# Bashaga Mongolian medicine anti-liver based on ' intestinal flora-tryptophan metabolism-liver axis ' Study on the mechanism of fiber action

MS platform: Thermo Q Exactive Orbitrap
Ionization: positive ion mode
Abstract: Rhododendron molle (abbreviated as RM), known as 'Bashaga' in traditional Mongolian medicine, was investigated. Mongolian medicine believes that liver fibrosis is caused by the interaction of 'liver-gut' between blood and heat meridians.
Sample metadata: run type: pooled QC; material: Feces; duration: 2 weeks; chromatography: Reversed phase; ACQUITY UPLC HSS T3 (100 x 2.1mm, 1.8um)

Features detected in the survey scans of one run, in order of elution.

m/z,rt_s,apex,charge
198.1129,175,1.4e6,-
328.2235,175,1.3e6,-
303.1345,175,3.9e5,-
381.1851,175,3.9e5,-
222.1493,175,3.8e5,-
337.1397,175,3.5e5,-
234.1242,177,2.3e6,-
335.1605,177,1.8e6,-
249.1237,177,1.1e6,-
134.0968,177,7.4e5,-
311.1968,177,6.8e5,-
311.1484,177,6.1e5,-
457.1968,177,2.9e5,-
220.1548,179,2.0e6,-
495.2976,179,1.8e6,-
249.1601,179,1.7e6,-
223.1081,179,1.6e6,-
110.5223,179,1.2e6,-
288.1922,179,1.1e6,-
321.1813,179,7.5e5,-
172.9567,179,7.1e5,-
155.9909,179,5.6e5,-
277.1187,179,5.2e5,-
278.1141,179,4.8e5,-
259.1444,179,4.3e5,-
334.1761,179,4.1e5,-
280.0821,179,4.0e5,-
318.2027,179,4.0e5,-
191.1182,179,3.3e5,-
291.1708,179,2.7e5,-
361.1764,179,2.1e5,-
330.1202,181,2.2e6,-
349.1764,181,1.6e6,-
247.1080,181,1.1e6,-
333.1812,181,1.1e6,-
285.1238,181,1.0e6,-
266.1754,181,7.6e5,-
321.1448,181,6.6e5,-
326.1714,181,4.4e5,-
366.2026,181,4.1e5,-
261.1239,181,3.9e5,-
320.1860,181,3.1e5,-
394.2339,181,2.6e5,-
341.2074,181,2.6e5,-
317.1500,181,2.6e5,-
246.1242,181,2.6e5,-
368.2184,181,2.2e5,-
376.1399,181,2.1e5,-
377.1460,183,1.8e6,-
165.0550,183,1.3e6,-
217.0975,183,1.2e6,-
391.1867,183,9.7e5,-
315.1672,183,9.3e5,-
164.0708,183,8.4e5,-
251.1754,183,7.7e5,-
229.0975,183,7.3e5,-
286.1765,183,7.0e5,-
247.1444,183,6.4e5,-
498.2811,183,5.4e5,-
342.2392,183,4.2e5,-
374.1609,183,3.9e5,-
236.1648,183,3.8e5,-
308.1860,183,3.6e5,-
337.1870,183,3.6e5,-
322.1762,183,3.4e5,-
335.1970,183,3.2e5,-
183.0656,183,3.1e5,-
394.1976,183,3.1e5,-
333.1448,183,2.8e5,-
287.1394,183,2.7e5,-
360.1922,183,2.6e5,-
259.0749,183,2.6e5,-
285.0987,183,2.4e5,-
183.0808,183,2.4e5,-
194.1179,185,1.8e6,-
307.9855,185,1.7e6,-
248.1396,185,1.6e6,-
158.0967,185,1.5e6,-
344.0334,185,1.3e6,-
161.0474,185,1.1e6,-
438.2386,185,1.1e6,-
461.2281,185,1.1e6,-
144.0447,185,1.0e6,-
330.2390,185,1.0e6,-
302.2077,185,9.9e5,-
148.0395,185,9.6e5,-
343.0253,185,8.3e5,-
173.5395,185,8.2e5,-
302.1503,185,8.1e5,-
234.1336,185,7.7e5,-
373.2449,185,7.5e5,-
332.2181,185,7.4e5,-
288.1709,185,7.2e5,-
359.2290,185,7.0e5,-
262.1189,185,6.9e5,-
355.2229,185,6.9e5,-
485.2288,185,6.5e5,-
283.2018,185,6.5e5,-
342.2026,185,6.1e5,-
116.0500,185,6.0e5,-
336.1919,185,5.7e5,-
316.2124,185,5.7e5,-
202.0866,185,5.5e5,-
323.1966,185,5.3e5,-
107.0736,185,5.3e5,-
313.1626,185,4.9e5,-
211.1697,185,4.2e5,-
301.0856,185,4.2e5,-
212.1283,185,3.9e5,-
364.1870,185,2.8e5,-
294.1704,185,2.3e5,-
439.1866,188,2.0e6,1
239.1027,188,7.6e5,-
285.1810,188,6.5e5,-
316.2231,188,6.0e5,-
375.1916,188,5.4e5,-
289.1186,188,5.2e5,-
459.2133,188,4.7e5,-
229.0644,188,2.6e5,-
110.5191,188,2.0e5,-
225.1488,190,1.0e6,-
207.1383,190,9.4e5,-
131.1565,190,7.6e5,-
363.2172,190,5.1e5,-
333.1335,192,1.8e6,-
165.9833,192,1.6e6,-
152.9952,192,1.6e6,-
130.1544,192,1.2e6,-
232.1910,192,1.1e6,-
222.0764,192,1.1e6,-
344.2546,192,1.0e6,-
274.1077,192,8.6e5,-
382.1316,192,8.5e5,-
313.1186,192,7.6e5,-
315.1231,192,7.2e5,-
178.0502,192,5.9e5,-
380.2180,192,4.4e5,-
166.9910,192,4.4e5,-
234.1489,192,4.0e5,-
289.1550,192,3.9e5,-
350.2074,192,3.2e5,-
338.1966,192,3.0e5,-
347.1970,192,2.9e5,-
148.1334,192,2.6e5,-
421.3064,192,2.4e5,-
181.9780,192,2.1e5,-
243.1230,194,1.0e6,-
197.0813,194,8.8e5,-
283.1157,194,7.4e5,-
638.2903,194,7.1e5,-
269.1371,194,7.0e5,-
282.1340,194,5.9e5,-
173.1329,194,5.3e5,-
107.0862,194,4.9e5,-
392.2185,194,4.3e5,-
482.2868,194,4.1e5,-
176.0709,194,3.5e5,-
376.2238,194,3.4e5,-
125.0601,194,3.1e5,-
329.1024,194,2.5e5,-
294.1815,194,1.7e5,-
177.1278,196,1.8e6,-
251.1645,196,1.8e6,-
267.1206,196,1.7e6,-
336.2383,196,1.6e6,-
181.1226,196,1.4e6,-
144.1750,196,1.2e6,-
145.1015,196,1.2e6,-
149.1328,196,1.0e6,-
255.2110,196,5.6e5,-
318.1817,196,5.4e5,-
254.0484,196,4.6e5,-
405.2255,196,4.4e5,-
462.2890,198,2.3e6,-
437.1710,198,2.2e6,-
484.3024,198,2.2e6,1
411.2858,198,2.1e6,1
413.3020,198,1.7e6,1
147.1171,198,1.7e6,-
110.5223,198,1.4e6,-
252.1598,198,1.3e6,-
475.3390,198,1.1e6,-
566.4280,198,1.1e6,-
225.1237,198,1.0e6,-
150.0586,198,1.0e6,-
466.2919,198,1.0e6,-
385.2207,198,9.8e5,-
149.0964,198,9.7e5,-
131.0859,198,9.3e5,-
250.1805,198,8.3e5,-
588.4101,198,8.0e5,-
167.1069,198,7.7e5,-
593.2979,198,7.3e5,-
409.2701,198,6.8e5,-
417.1572,198,6.0e5,-
165.1278,198,5.0e5,-
195.9939,198,4.9e5,-
243.1586,198,4.6e5,-
304.1910,198,3.3e5,-
268.1546,198,3.2e5,-
